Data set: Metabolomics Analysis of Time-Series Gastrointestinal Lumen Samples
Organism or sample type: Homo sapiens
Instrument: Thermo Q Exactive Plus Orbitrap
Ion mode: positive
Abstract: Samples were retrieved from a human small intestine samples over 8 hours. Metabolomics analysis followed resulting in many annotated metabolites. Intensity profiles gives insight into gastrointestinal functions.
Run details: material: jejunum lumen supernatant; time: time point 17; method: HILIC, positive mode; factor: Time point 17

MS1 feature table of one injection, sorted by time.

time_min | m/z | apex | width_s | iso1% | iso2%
5.99 | 101.079 | 5.1e5 | 2 | - | -
5.99 | 112.051 | 4.1e5 | 3 | - | -
5.99 | 214.071 | 2.5e5 | 6 | - | -
6.00 | 111.092 | 5.5e5 | 5 | - | -
6.00 | 430.296 | 5.4e5 | 3 | 29 | -
6.00 | 140.156 | 3.2e5 | 3 | - | -
6.00 | 134.118 | 2.2e5 | 4 | - | -
6.01 | 511.376 | 9.9e5 | 3 | 31 | -
6.01 | 488.299 | 7.9e5 | 3 | 26 | -
6.01 | 448.307 | 7.8e5 | 3 | 30 | -
6.01 | 483.344 | 5.4e5 | 3 | 27 | -
6.01 | 346.223 | 3.6e5 | 3 | - | -
6.01 | 572.271 | 2.4e5 | 3 | - | -
6.01 | 510.355 | 2.3e5 | 3 | - | -
6.01 | 514.285 | 1.1e6 | 2 | 30 | -
6.01 | 531.311 | 9.7e5 | 3 | 27 | -
6.01 | 118.087 | 6.9e5 | 3 | - | -
6.01 | 441.308 | 3.7e5 | 2 | 24 | -
6.02 | 696.418 | 6.9e5 | 2 | 38 | -
6.02 | 701.374 | 5.7e5 | 2 | 35 | -
6.02 | 147.059 | 3.0e5 | 3 | - | -
6.02 | 355.285 | 2.7e5 | 2 | - | -
6.02 | 188.128 | 2.2e5 | 3 | - | -
6.03 | 74.060 | 3.4e5 | 4 | - | -
6.03 | 214.109 | 2.5e5 | 36 | - | -
6.04 | 88.076 | 2.6e6 | 3 | - | -
6.04 | 61.040 | 3.7e5 | 17 | - | -
6.04 | 252.034 | 3.2e5 | 8 | - | -
6.05 | 60.064 | 4.4e5 | 4 | - | -
6.05 | 105.045 | 2.4e5 | 37 | - | -
6.05 | 77.039 | 1.6e6 | 2 | - | -
6.05 | 214.149 | 6.0e5 | 9 | - | -
6.06 | 74.097 | 2.6e6 | 6 | - | -
6.07 | 303.075 | 2.2e5 | 3 | - | -
6.07 | 310.177 | 1.7e6 | 3 | 16 | -
6.07 | 430.296 | 1.5e6 | 3 | 28 | -
6.07 | 452.278 | 3.6e5 | 3 | 27 | -
6.07 | 508.313 | 2.6e5 | 2 | - | -
6.07 | 304.187 | 2.4e5 | 2 | - | -
6.07 | 147.077 | 2.3e5 | 3 | - | -
6.07 | 130.050 | 2.2e5 | 4 | - | -
6.08 | 528.264 | 9.4e5 | 3 | 27 | -
6.08 | 88.112 | 7.4e5 | 3 | - | -
6.08 | 323.172 | 6.0e5 | 3 | - | -
6.08 | 287.101 | 5.4e5 | 4 | 16 | -
6.08 | 545.291 | 3.2e5 | 3 | 32 | -
6.08 | 510.271 | 2.2e5 | 2 | - | -
6.09 | 309.156 | 7.5e5 | 3 | 14 | -
6.09 | 529.294 | 2.0e5 | 2 | - | -
6.09 | 83.061 | 2.2e6 | 3 | - | -
6.09 | 60.045 | 8.6e5 | 2 | - | -
6.10 | 520.219 | 2.5e5 | 3 | 29 | -
6.11 | 77.039 | 1.6e6 | 3 | - | -
6.11 | 492.188 | 5.4e5 | 4 | 32 | -
6.11 | 588.362 | 5.2e5 | 2 | 30 | -
6.11 | 182.068 | 4.9e5 | 2 | - | -
6.11 | 166.073 | 2.7e5 | 3 | - | -
6.11 | 298.115 | 2.5e5 | 3 | - | -
6.11 | 111.092 | 6.7e5 | 5 | - | -
6.11 | 101.079 | 4.6e5 | 3 | - | -
6.11 | 214.144 | 4.2e5 | 5 | 13 | -
6.12 | 235.120 | 1.1e6 | 3 | 12 | -
6.12 | 112.051 | 3.7e5 | 3 | - | -
6.12 | 113.108 | 3.6e5 | 20 | - | -
6.13 | 484.292 | 2.3e5 | 3 | - | -
6.14 | 77.039 | 1.6e6 | 4 | - | -
6.14 | 214.033 | 6.3e5 | 19 | - | -
6.14 | 160.134 | 2.7e5 | 3 | - | -
6.15 | 547.343 | 1.5e6 | 2 | 34 | 7
6.15 | 512.305 | 3.5e5 | 2 | 28 | -
6.15 | 161.092 | 3.4e5 | 3 | - | -
6.15 | 60.065 | 3.1e5 | 3 | - | -
6.15 | 552.299 | 2.5e5 | 2 | - | -
6.15 | 530.317 | 6.2e5 | 2 | 26 | -
6.15 | 575.374 | 2.3e5 | 2 | - | -
6.15 | 494.295 | 2.1e5 | 2 | 34 | -
6.15 | 154.098 | 2.0e5 | 3 | - | -
6.16 | 533.327 | 1.6e6 | 2 | 33 | -
6.16 | 516.300 | 7.3e5 | 2 | 28 | -
6.16 | 133.043 | 5.2e5 | 2 | - | -
6.16 | 498.290 | 3.7e5 | 2 | 28 | -
6.16 | 538.282 | 3.1e5 | 2 | - | -
6.16 | 480.279 | 2.2e5 | 2 | - | -
6.16 | 561.358 | 2.1e5 | 2 | 45 | -
6.17 | 318.182 | 1.8e6 | 3 | 19 | -
6.17 | 102.128 | 9.3e5 | 6 | - | -
6.17 | 340.164 | 2.4e5 | 2 | - | -
6.18 | 113.108 | 4.0e5 | 3 | - | -
6.19 | 106.087 | 5.8e5 | 4 | - | -
6.19 | 214.037 | 2.7e5 | 6 | - | -
6.20 | 83.061 | 2.0e6 | 2 | - | -
6.20 | 267.169 | 5.0e5 | 4 | 15 | -
6.21 | 60.045 | 9.5e5 | 6 | 2 | -
6.22 | 512.287 | 1.1e6 | 2 | 27 | -
6.22 | 414.301 | 1.0e6 | 3 | 24 | -
6.22 | 88.112 | 6.8e5 | 3 | - | -
6.22 | 303.240 | 6.1e5 | 3 | 14 | -
6.22 | 113.108 | 4.3e5 | 4 | - | -
6.22 | 342.240 | 3.9e5 | 4 | 25 | -
6.22 | 289.224 | 3.1e5 | 4 | 12 | -
